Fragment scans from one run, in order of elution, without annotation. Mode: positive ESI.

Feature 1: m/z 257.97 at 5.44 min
171.00  17.9
196.60  19.2
198.93  50.6
212.92  17.3
216.94  38.1
216.97  16.7
225.44  17.9
232.93  27.9
234.95  100.0
236.43  20.5
236.98  19.2
243.94  19.6
252.96  46.1
257.96  38.8

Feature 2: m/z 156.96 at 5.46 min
106.96  42.5
106.99  100.0
115.97  66.2
116.47  43.9
116.98  35.3
118.93  38.1
123.04  32.4
124.97  74.1
125.47  37.4
125.98  37.4
133.98  74.8
134.48  33.1
143.48  36.7
156.97  30.9

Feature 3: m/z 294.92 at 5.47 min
152.95  46.9
208.92  54.0
214.92  67.2
222.16  48.7
240.90  46.9
252.93  46.9
258.92  46.9
261.42  53.1
265.06  53.1
265.91  52.2
269.92  100.0
271.87  51.3
274.92  53.1
289.91  49.6

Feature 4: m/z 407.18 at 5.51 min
232.94  45.8
242.37  44.1
322.91  57.6
329.87  35.6
330.87  33.9
340.43  49.1
341.21  41.5
341.89  41.5
353.90  43.2
358.87  33.9
366.92  39.0
368.88  41.5
378.84  39.0
407.18  100.0

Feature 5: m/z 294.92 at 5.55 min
161.14  31.0
205.38  28.3
214.92  40.2
215.95  31.5
221.41  32.1
232.93  100.0
250.94  60.3
252.43  30.4
257.97  39.7
260.92  46.7
270.42  32.1
270.45  32.1
270.92  35.3
294.92  36.4

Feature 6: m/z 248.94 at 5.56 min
149.91  45.5
164.93  100.0
174.93  46.4
184.97  78.6
193.93  57.1
203.14  75.0
204.45  55.4
208.43  50.0
220.22  46.4
230.89  47.3
230.93  62.5
232.94  45.5
239.93  49.1
241.94  59.8

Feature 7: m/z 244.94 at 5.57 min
111.12  50.5
177.40  57.9
183.92  54.7
197.49  64.2
204.91  60.0
205.45  51.6
210.15  54.7
221.92  56.8
223.17  55.8
223.94  51.6
229.11  66.3
230.93  100.0
240.44  54.7
241.42  54.7

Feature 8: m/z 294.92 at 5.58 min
102.92  44.0
158.94  100.0
165.55  50.0
176.94  46.6
214.92  89.6
232.93  89.6
242.90  45.7
250.95  44.0
252.46  51.7
262.91  44.8
262.94  53.5
263.92  47.4
269.92  43.1
274.07  44.0

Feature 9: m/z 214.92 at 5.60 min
143.95  61.4
146.95  62.5
161.94  68.2
166.24  67.0
174.97  64.8
176.44  60.2
191.94  100.0
191.98  70.5
193.94  65.9
193.98  75.0
194.91  89.8
201.47  70.5
209.95  86.4
210.98  64.8

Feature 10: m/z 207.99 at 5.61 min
104.96  27.2
123.97  28.3
145.93  33.7
147.07  27.7
157.93  34.2
158.44  34.2
166.96  65.8
174.48  26.6
180.94  31.0
184.13  29.3
184.46  40.2
184.97  100.0
192.95  29.3
194.91  45.1

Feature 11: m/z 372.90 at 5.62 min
147.67  34.3
247.36  28.4
264.39  39.1
284.37  36.1
320.86  31.4
328.37  36.7
329.88  36.1
336.89  34.9
340.40  32.0
342.43  32.5
348.87  42.0
354.89  100.0
363.85  30.2
372.90  42.6

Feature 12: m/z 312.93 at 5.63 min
174.90  47.3
238.54  49.6
241.90  38.9
251.90  45.8
269.92  71.0
276.91  100.0
277.17  42.7
285.27  40.5
291.89  50.4
292.91  38.9
294.42  43.5
294.92  48.1
299.87  45.0
312.93  60.3

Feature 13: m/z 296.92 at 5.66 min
96.18  42.7
134.90  50.0
158.92  52.7
184.91  43.6
194.89  59.1
214.92  78.2
216.87  47.3
234.93  50.9
245.06  55.5
250.94  100.0
270.39  47.3
275.92  50.0
290.24  53.6
290.89  49.1

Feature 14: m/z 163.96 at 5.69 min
101.09  38.7
106.97  46.2
124.97  31.1
125.99  50.9
127.94  56.6
133.98  100.0
137.98  49.0
139.01  46.2
142.99  46.2
143.08  59.4
151.51  48.1
154.97  41.5
161.98  45.3
164.14  36.8

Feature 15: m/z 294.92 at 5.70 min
198.56  49.0
233.92  50.9
237.93  50.9
243.41  51.9
250.93  45.3
252.93  49.0
254.92  51.9
259.02  43.4
260.92  100.0
269.92  50.9
270.48  59.4
279.88  46.2
291.92  45.3
294.91  68.8

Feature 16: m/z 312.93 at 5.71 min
164.28  21.7
248.90  24.4
254.88  20.1
258.90  23.2
264.38  19.7
272.43  21.7
276.91  100.0
282.92  20.1
284.24  29.9
285.90  22.8
294.92  33.9
300.92  21.3
308.90  35.8
312.93  21.3

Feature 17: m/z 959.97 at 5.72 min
646.75  18.1
729.32  20.2
745.15  20.2
748.65  31.9
764.99  21.3
826.64  20.7
843.31  28.7
848.70  18.1
855.38  22.3
866.70  17.0
876.63  18.6
935.97  17.0
952.19  20.2
959.96  100.0

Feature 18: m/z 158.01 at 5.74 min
96.99  33.8
98.96  28.5
106.99  100.0
115.97  38.5
116.97  46.1
124.97  40.0
125.00  34.6
125.47  46.1
133.98  60.0
134.94  74.6
134.98  49.2
137.06  45.4
142.98  35.4
148.94  29.2

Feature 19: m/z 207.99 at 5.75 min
144.00  72.9
148.95  32.1
149.45  35.2
157.95  45.9
158.45  34.0
166.03  39.6
166.49  35.8
166.96  33.3
175.96  34.6
183.98  34.6
184.97  100.0
193.97  36.5
196.39  38.4
196.47  34.6

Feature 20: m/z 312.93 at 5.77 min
223.93  23.3
252.14  27.6
252.53  22.8
262.45  24.1
276.91  24.6
277.92  23.3
279.23  21.6
281.90  22.4
292.91  24.1
294.92  100.0
295.92  31.5
304.40  22.8
309.92  22.8
312.93  44.4

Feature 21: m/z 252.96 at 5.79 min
158.93  22.7
160.94  15.7
194.91  16.6
198.93  32.3
207.89  17.7
214.92  25.0
216.94  24.4
218.00  18.3
222.43  17.7
234.95  100.0
235.94  16.6
236.95  41.9
241.94  17.4
252.96  24.4

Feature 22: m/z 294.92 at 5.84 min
158.94  58.3
176.95  55.2
214.91  65.6
227.91  53.1
232.93  86.5
242.91  53.1
244.05  52.1
250.94  100.0
252.89  55.2
256.39  52.1
263.93  55.2
266.32  58.3
276.62  57.3
281.43  58.3

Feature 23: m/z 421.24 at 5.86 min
168.15  39.5
282.91  36.4
326.42  48.8
341.89  52.0
342.84  35.7
354.82  48.1
367.38  37.2
368.88  40.3
378.01  38.0
389.86  38.8
391.35  41.9
395.50  37.2
403.33  40.3
421.24  100.0

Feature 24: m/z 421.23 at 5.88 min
302.87  31.7
318.89  27.0
331.19  27.5
336.22  30.7
337.89  26.5
341.86  28.1
350.88  29.6
355.86  27.0
357.86  52.4
359.88  26.5
371.86  29.6
377.87  30.7
406.34  27.0
421.23  100.0

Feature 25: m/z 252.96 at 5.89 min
138.63  23.7
140.92  28.0
158.93  40.1
175.60  26.1
184.60  34.3
198.92  47.8
215.43  30.9
216.94  27.5
232.93  58.4
234.95  100.0
235.95  26.6
239.93  25.6
248.94  24.6
252.96  65.2

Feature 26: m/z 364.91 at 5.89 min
206.00  44.8
298.54  40.0
300.66  50.5
300.88  49.5
301.90  43.8
312.88  100.0
315.88  48.6
336.88  46.7
339.88  44.8
341.92  40.9
343.39  43.8
345.21  40.9
362.69  54.3
365.13  64.7

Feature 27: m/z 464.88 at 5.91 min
151.09  56.2
314.86  61.5
332.99  65.6
346.30  59.4
363.60  62.5
365.15  82.3
372.33  65.6
375.87  54.2
401.85  56.2
409.15  57.3
419.18  100.0
428.36  60.4
433.84  58.3
437.18  67.7

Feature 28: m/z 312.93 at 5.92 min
212.90  41.5
242.36  46.6
258.89  77.1
268.41  41.5
271.42  42.4
273.89  39.0
276.91  81.3
290.58  39.8
290.92  43.2
292.90  40.7
294.92  100.0
295.07  52.5
299.91  44.9
300.41  47.5

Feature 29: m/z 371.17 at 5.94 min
175.93  21.5
232.08  21.1
244.24  22.4
263.88  21.1
313.88  24.5
327.89  24.9
337.86  22.4
346.98  21.5
350.87  32.5
354.89  100.0
355.88  30.0
360.25  21.5
361.95  24.0
367.88  21.5

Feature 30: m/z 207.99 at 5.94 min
126.04  53.3
140.96  38.5
143.95  41.5
162.46  42.2
164.61  38.5
166.95  40.0
174.98  63.7
175.95  41.5
184.97  100.0
185.99  45.2
190.09  45.2
192.96  39.3
194.92  40.7
204.48  48.1

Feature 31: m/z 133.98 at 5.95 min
97.96  42.7
99.03  42.7
113.96  43.6
115.96  38.2
116.93  30.0
116.94  35.4
120.08  31.8
124.97  100.0
133.98  43.6
134.10  25.5

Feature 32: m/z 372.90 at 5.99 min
269.28  33.6
283.41  33.6
285.14  35.8
297.91  33.6
308.91  39.4
323.86  34.3
329.51  32.8
336.87  53.3
346.87  46.0
354.89  100.0
355.07  43.1
356.88  40.1
360.04  34.3
372.91  34.3

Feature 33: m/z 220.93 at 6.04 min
134.95  95.6
152.95  58.3
155.93  59.3
162.96  71.4
172.96  58.3
173.93  56.1
174.98  100.0
180.95  92.3
183.95  63.7
184.96  59.3
189.48  59.3
195.94  61.5
199.96  57.1
219.18  60.4

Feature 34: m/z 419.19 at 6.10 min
232.85  49.5
270.37  48.6
330.38  100.0
330.89  48.6
332.90  41.9
337.38  40.9
354.13  52.4
357.19  76.2
360.88  60.0
373.84  50.5
381.53  60.9
389.33  45.7
393.99  44.8
419.18  80.0

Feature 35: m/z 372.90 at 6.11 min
235.89  38.6
273.39  56.8
288.51  34.1
293.87  40.9
310.32  37.9
315.38  37.9
320.24  53.8
325.52  44.7
329.89  42.4
336.89  34.8
347.88  42.4
354.88  100.0
354.94  36.4
372.90  78.8

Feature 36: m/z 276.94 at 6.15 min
183.91  50.7
194.91  34.7
198.93  41.1
213.92  35.6
216.95  40.6
220.94  26.0
234.95  100.0
235.95  86.3
236.94  25.6
243.92  31.1
251.91  24.2
252.97  39.3
257.97  54.3
258.97  28.3

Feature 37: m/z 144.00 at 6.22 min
100.12  56.6
103.02  47.0
103.96  100.0
104.01  50.6
115.97  33.7
120.03  54.2
122.97  49.4
123.48  30.1
123.96  49.4
125.99  32.5
131.96  41.0
133.98  65.0
138.93  41.0
144.00  49.4

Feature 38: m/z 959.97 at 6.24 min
161.09  50.9
566.76  26.4
766.63  34.0
777.11  30.2
825.64  30.2
840.09  39.6
842.17  45.3
847.27  25.5
851.58  39.6
875.62  44.3
899.91  32.1
916.98  27.4
957.49  29.2
959.98  100.0

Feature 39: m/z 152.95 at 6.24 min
95.07  28.1
116.93  24.2
126.00  32.8
134.95  100.0
135.94  31.2
135.96  43.0
137.74  27.3
145.07  21.9
152.95  33.6

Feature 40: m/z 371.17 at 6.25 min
124.99  41.9
137.30  44.4
275.85  41.9
300.87  68.6
312.92  49.2
318.89  51.6
324.90  44.4
325.38  44.4
339.57  46.8
345.21  45.2
346.89  46.0
354.88  100.0
359.25  46.0
371.16  89.5

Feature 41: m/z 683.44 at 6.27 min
215.82  19.7
230.11  23.0
291.22  29.2
495.71  29.2
508.88  27.0
522.80  24.2
532.27  23.0
544.75  21.4
552.02  32.6
577.78  18.0
578.75  25.3
612.78  19.1
681.63  19.7
683.43  100.0

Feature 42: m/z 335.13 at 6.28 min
105.95  33.3
121.27  35.4
215.06  38.3
254.88  35.4
258.90  42.6
272.89  35.4
278.90  36.2
290.90  33.3
291.41  42.6
294.92  100.0
307.23  34.0
324.57  43.3
329.89  39.0
335.13  83.0

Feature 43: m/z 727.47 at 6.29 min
505.30  25.1
506.28  21.5
538.33  44.1
561.26  27.7
582.66  19.5
587.58  24.6
590.25  20.5
610.86  23.1
619.09  21.0
623.23  20.0
641.73  19.5
661.23  26.7
678.96  19.5
727.45  100.0

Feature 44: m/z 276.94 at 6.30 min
149.02  23.8
180.95  34.8
186.41  24.8
192.43  24.8
198.93  34.3
214.18  25.7
216.94  70.0
230.93  24.3
234.95  100.0
235.95  56.2
256.63  24.8
263.36  27.1
275.16  28.1
276.93  24.8

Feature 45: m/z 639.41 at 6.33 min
141.08  19.9
287.67  16.8
368.90  21.4
446.86  17.3
457.48  23.5
469.33  23.5
496.32  21.4
513.49  18.4
549.06  25.0
600.08  26.5
600.97  16.8
612.76  16.8
639.41  100.0
639.67  19.4

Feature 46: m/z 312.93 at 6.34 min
198.18  47.3
198.92  45.5
231.89  56.2
254.13  46.4
258.90  42.8
263.88  45.5
276.91  100.0
277.92  50.0
289.91  46.4
294.92  72.3
295.92  50.0
300.89  76.8
305.69  59.8
308.92  60.7

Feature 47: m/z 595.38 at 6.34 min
126.06  19.6
285.84  16.3
412.16  14.7
449.86  20.0
482.88  12.7
491.93  13.1
507.05  17.1
509.30  14.7
534.79  15.9
539.77  15.5
542.83  20.4
545.83  17.6
595.21  16.7
595.38  100.0

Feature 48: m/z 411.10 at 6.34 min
158.93  32.4
227.02  35.9
243.90  32.4
282.85  34.5
313.91  38.0
338.85  32.4
350.85  39.4
367.51  45.1
368.85  37.3
370.93  33.1
388.36  33.1
388.89  35.2
391.96  35.9
411.09  100.0

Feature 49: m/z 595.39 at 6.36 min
186.09  19.1
200.11  14.9
246.13  20.5
371.82  16.7
422.82  14.9
435.15  15.3
439.81  16.0
451.85  18.4
452.33  15.6
475.32  14.9
502.98  18.8
539.29  18.4
550.77  17.4
595.38  100.0

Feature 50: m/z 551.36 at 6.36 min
167.52  41.1
266.95  45.5
304.90  43.8
325.28  39.3
434.84  37.5
443.83  41.1
454.86  39.3
468.81  33.9
486.87  34.8
500.28  40.2
506.85  35.7
507.83  36.6
537.50  38.4
551.35  100.0

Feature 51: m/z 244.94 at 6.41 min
190.52  56.1
192.94  42.1
193.17  51.4
193.65  55.1
205.46  43.0
210.94  47.7
212.15  83.2
212.92  59.8
218.95  43.9
223.04  50.5
223.92  100.0
227.09  43.0
230.93  59.8
245.11  49.5

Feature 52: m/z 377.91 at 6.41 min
136.92  45.9
186.82  44.1
279.89  45.0
290.90  43.2
300.92  56.7
309.10  50.4
326.36  47.8
327.89  100.0
331.23  52.2
332.87  46.9
334.99  47.8
347.91  51.4
348.95  59.5
370.87  64.8

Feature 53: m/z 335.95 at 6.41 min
141.67  44.2
235.13  47.1
255.91  48.1
258.89  62.5
275.92  63.5
276.91  100.0
277.91  43.3
288.91  57.7
291.40  43.3
294.93  90.4
296.92  52.9
299.90  59.6
312.92  86.5
324.15  47.1

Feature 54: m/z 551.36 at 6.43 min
281.13  14.4
308.91  14.4
379.39  11.4
397.88  11.8
416.83  16.4
424.95  10.5
474.98  12.5
482.92  10.5
486.20  10.9
495.84  12.1
506.85  11.2
527.50  10.7
551.36  100.0
551.42  11.4

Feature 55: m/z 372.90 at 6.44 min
96.98  40.4
177.21  40.4
201.40  40.4
260.34  52.6
274.86  46.5
300.41  47.4
329.88  83.3
330.38  52.6
338.89  100.0
343.86  50.9
349.94  43.8
352.90  40.4
354.89  64.9
371.17  59.7

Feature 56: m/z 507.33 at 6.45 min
171.07  13.0
293.62  13.6
337.13  10.5
381.38  14.4
386.90  11.9
408.84  14.1
421.23  13.3
446.88  11.4
448.86  11.1
455.81  12.7
483.21  13.0
488.79  11.4
498.14  12.7
507.33  100.0

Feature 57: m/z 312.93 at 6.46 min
215.88  38.9
257.93  40.9
258.90  43.6
261.95  43.6
262.94  42.3
277.91  38.9
281.57  32.9
290.99  36.9
294.92  100.0
299.91  33.5
300.89  38.3
308.90  33.5
311.17  32.9
312.93  73.1

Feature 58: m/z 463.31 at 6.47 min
232.94  25.7
271.01  32.7
291.40  28.7
313.41  31.6
330.16  28.7
330.91  32.2
347.89  25.7
359.87  32.2
370.84  25.7
388.86  29.2
408.91  26.3
418.82  26.9
432.81  31.0
463.30  100.0

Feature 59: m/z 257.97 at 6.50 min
100.00  51.3
105.03  48.7
116.93  44.4
128.91  41.9
186.41  47.0
198.92  100.0
200.43  51.3
213.94  62.4
216.94  56.4
223.62  53.9
226.92  47.0
229.95  46.1
234.94  59.8
240.14  47.9

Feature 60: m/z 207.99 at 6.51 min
120.96  33.9
125.99  35.5
134.95  33.1
138.97  32.3
144.00  30.6
154.95  39.5
156.99  38.7
157.95  47.6
157.97  41.1
184.97  100.0
191.45  31.4
191.95  36.3
194.91  62.9
199.28  46.8

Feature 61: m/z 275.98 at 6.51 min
134.95  22.2
158.93  36.3
167.92  25.8
180.95  28.2
194.61  23.0
198.93  37.1
213.92  31.9
216.94  41.5
232.94  35.9
233.93  22.6
234.95  100.0
252.96  26.6
257.96  33.9
258.97  25.4

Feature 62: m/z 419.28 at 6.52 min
238.93  20.8
262.41  20.8
341.88  22.7
360.86  18.8
366.87  20.4
368.89  22.0
370.84  22.4
376.85  18.8
379.86  20.0
388.87  20.0
393.86  23.5
396.88  23.9
398.85  20.8
419.28  100.0

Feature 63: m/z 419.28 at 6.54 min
230.93  12.0
243.93  14.0
253.90  12.0
349.89  12.7
351.37  26.2
357.88  13.2
359.86  12.5
380.51  12.7
390.02  19.5
394.85  16.1
397.07  12.7
398.01  12.7
402.35  14.3
419.28  100.0

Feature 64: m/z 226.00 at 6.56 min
124.41  49.6
141.00  40.9
143.96  43.8
164.93  53.3
165.12  38.0
166.96  100.0
182.94  94.9
184.97  84.7
185.02  37.2
189.11  43.8
190.98  40.1
194.14  43.8
200.95  40.9
212.45  42.3

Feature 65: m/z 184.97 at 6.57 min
126.00  43.0
128.99  51.9
130.07  40.0
133.98  100.0
134.94  43.7
141.96  48.9
142.96  40.0
144.00  70.4
144.99  80.0
162.01  63.7
163.96  45.9
164.49  55.6
174.98  43.7
184.97  84.4

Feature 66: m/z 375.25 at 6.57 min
162.83  30.5
270.91  26.2
272.89  28.7
280.99  26.2
281.16  40.2
306.22  33.5
314.21  26.2
321.55  32.3
323.88  36.6
328.84  29.3
331.21  29.9
331.27  32.9
352.91  29.3
375.25  100.0

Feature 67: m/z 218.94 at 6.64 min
116.93  100.0
122.06  42.2
137.33  37.8
152.95  48.9
160.90  51.1
162.92  51.1
180.95  51.1
189.47  65.6
192.06  65.6
200.94  52.2
201.94  57.8
204.97  40.0
214.12  56.7
216.95  41.1

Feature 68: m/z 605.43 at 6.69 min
420.81  41.3
517.78  43.1
543.13  45.9
549.96  44.9
558.81  39.5
562.84  35.8
567.76  43.1
578.25  44.0
586.34  41.3
587.91  36.7
596.33  35.8
603.78  42.2
605.12  35.8
605.42  100.0

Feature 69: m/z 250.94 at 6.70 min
175.15  42.4
184.96  38.4
198.93  53.6
203.94  41.6
208.43  38.4
216.94  48.8
217.95  44.0
221.47  40.8
223.94  41.6
226.95  39.2
228.92  42.4
231.43  39.2
233.13  44.8
234.95  100.0

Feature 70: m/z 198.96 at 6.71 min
116.97  18.5
120.95  19.9
138.95  30.2
138.97  32.4
152.95  21.0
155.92  18.5
156.96  86.1
158.01  27.4
169.11  17.8
174.97  100.0
175.99  18.9
179.99  22.1
180.95  33.4
199.12  23.1

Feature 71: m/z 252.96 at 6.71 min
158.92  36.5
173.93  37.2
186.91  40.6
194.91  54.7
198.92  47.3
216.94  100.0
219.94  38.5
221.93  39.2
231.07  41.2
231.93  58.1
232.93  50.7
233.42  39.2
234.95  65.5
248.94  42.6

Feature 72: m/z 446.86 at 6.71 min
250.95  48.3
341.86  61.5
348.86  65.9
361.89  63.7
384.82  58.3
390.34  63.7
397.33  54.9
402.86  100.0
410.99  49.4
411.85  54.9
424.36  51.7
425.20  47.2
432.21  52.7
444.29  49.4

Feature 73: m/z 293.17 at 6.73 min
140.93  21.2
207.88  21.2
210.91  20.8
212.91  21.6
215.89  23.7
242.96  20.8
252.12  21.2
253.90  20.3
259.91  27.5
267.41  22.9
268.91  20.8
277.26  27.1
293.18  100.0
293.21  24.2

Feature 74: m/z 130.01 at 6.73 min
111.00  43.8
115.51  49.5
120.62  54.3
130.16  100.0

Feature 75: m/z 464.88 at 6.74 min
266.09  22.8
314.85  22.3
320.37  25.6
332.87  22.8
349.48  24.2
355.35  23.3
371.27  20.9
380.85  22.8
398.85  20.9
405.46  23.7
421.89  20.5
442.04  21.4
447.85  20.5
463.30  100.0

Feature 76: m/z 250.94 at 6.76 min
136.94  26.8
167.92  27.9
182.94  29.5
196.94  30.5
198.93  100.0
200.95  75.8
212.47  28.4
214.91  38.4
216.94  35.3
221.92  33.7
226.43  27.4
226.95  30.0
232.94  29.0
234.95  52.6

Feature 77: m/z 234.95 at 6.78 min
172.97  62.7
174.43  81.9
195.95  100.0
196.96  59.6
198.93  87.3
204.43  71.3
204.93  62.7
205.60  57.5
212.46  62.7
214.92  80.9
216.94  98.9
222.43  64.9
222.46  64.9
234.95  70.2

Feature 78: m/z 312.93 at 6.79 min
161.92  47.7
166.02  49.5
187.92  43.1
193.86  45.9
215.45  47.7
224.89  44.0
234.89  51.4
252.92  56.0
258.91  47.7
281.16  51.4
291.89  42.2
294.92  100.0
299.90  51.4
312.90  45.9

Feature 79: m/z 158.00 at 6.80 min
99.10  30.1
107.00  30.1
108.96  25.3
110.52  21.7
115.96  22.3
116.93  24.7
116.97  30.7
120.96  27.7
124.97  100.0
133.98  83.7
134.48  59.6
138.97  19.9
142.99  31.3
145.08  33.1

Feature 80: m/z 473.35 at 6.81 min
249.56  33.8
263.42  34.5
283.19  43.9
304.96  33.8
340.30  37.4
355.21  37.4
379.87  38.1
405.16  36.0
414.34  37.4
418.85  38.8
425.82  33.8
459.96  43.9
473.07  34.5
473.35  100.0

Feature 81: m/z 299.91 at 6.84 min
155.05  40.0
197.89  47.3
212.91  59.1
213.42  52.7
214.38  44.6
214.94  45.5
225.06  40.0
230.93  100.0
244.10  40.0
251.13  47.3
253.92  47.3
263.88  48.2
267.96  48.2
286.59  54.5

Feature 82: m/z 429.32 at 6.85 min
168.11  27.2
229.18  31.4
308.15  32.0
311.30  29.6
314.88  31.4
359.86  26.6
368.87  49.1
370.89  27.2
371.15  29.0
382.43  29.6
386.90  27.2
404.37  31.4
409.18  34.3
429.32  100.0

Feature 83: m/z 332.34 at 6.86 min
207.89  50.4
236.38  56.9
253.93  42.2
266.91  44.0
278.98  37.6
285.24  38.5
294.92  52.3
298.90  41.3
299.90  41.3
300.91  61.5
307.18  38.5
312.94  35.8
321.42  46.8
332.33  100.0

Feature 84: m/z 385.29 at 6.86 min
281.34  22.2
282.88  25.3
287.38  28.9
291.39  20.6
319.91  22.7
326.25  25.8
336.92  22.7
339.86  27.8
343.13  23.7
364.91  20.1
368.91  23.7
370.63  32.5
373.16  23.7
385.29  100.0

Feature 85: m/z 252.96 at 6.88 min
191.95  30.4
192.93  30.9
194.91  37.0
198.94  55.8
212.94  30.9
216.94  42.0
221.93  32.6
227.94  34.8
232.93  29.8
233.92  36.5
234.95  100.0
245.10  30.9
249.44  45.8
252.96  37.0

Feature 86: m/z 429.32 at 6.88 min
194.91  40.6
300.86  42.3
332.21  38.7
340.21  64.0
349.86  42.3
367.88  44.1
370.27  45.9
374.87  38.7
378.84  50.4
387.86  54.1
388.01  43.2
396.85  42.3
426.28  49.6
429.31  100.0

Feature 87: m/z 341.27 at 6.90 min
149.20  25.9
214.32  28.1
230.52  24.9
245.87  31.7
261.93  31.7
281.95  30.2
284.38  29.6
288.88  29.6
293.07  30.7
314.21  30.2
330.40  32.8
332.38  29.1
339.15  28.1
341.27  100.0

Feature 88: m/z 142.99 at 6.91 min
97.99  41.7
101.95  38.0
102.01  42.6
103.46  8.3
103.95  50.9
119.48  38.0
121.97  100.0
131.96  35.2
134.22  18.5
140.95  32.4
142.99  49.1

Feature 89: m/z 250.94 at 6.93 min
162.94  46.1
173.93  51.3
179.93  43.5
181.92  57.4
198.93  41.7
203.92  48.7
206.46  51.3
209.93  39.1
216.94  100.0
217.93  50.4
221.92  39.1
234.95  48.7
235.95  40.9
245.43  40.0

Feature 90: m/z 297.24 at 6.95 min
212.92  43.4
214.92  58.7
225.18  36.4
232.83  37.1
235.96  36.4
242.91  39.2
255.42  34.3
260.93  38.5
266.18  34.3
269.92  40.6
276.93  32.9
280.92  41.3
281.08  49.0
297.24  100.0

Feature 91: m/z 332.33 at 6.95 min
227.40  45.1
230.93  52.9
235.44  52.0
290.90  100.0
297.39  55.9
299.92  50.0
306.92  47.1
309.88  59.8
310.91  48.0
312.44  49.0
314.89  47.1
315.66  48.0
332.23  45.1
332.33  85.3

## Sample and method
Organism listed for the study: Montastraea annularis
Acquired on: maXis
Study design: Microbial isolates associated with the coral Montastraea annularis were profiled by mass spectrometry for molecular networking. The runs include isolate extracts, a media blank and a solvent blank.
Run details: method: maXis
Title: M annularis microbial community isolates
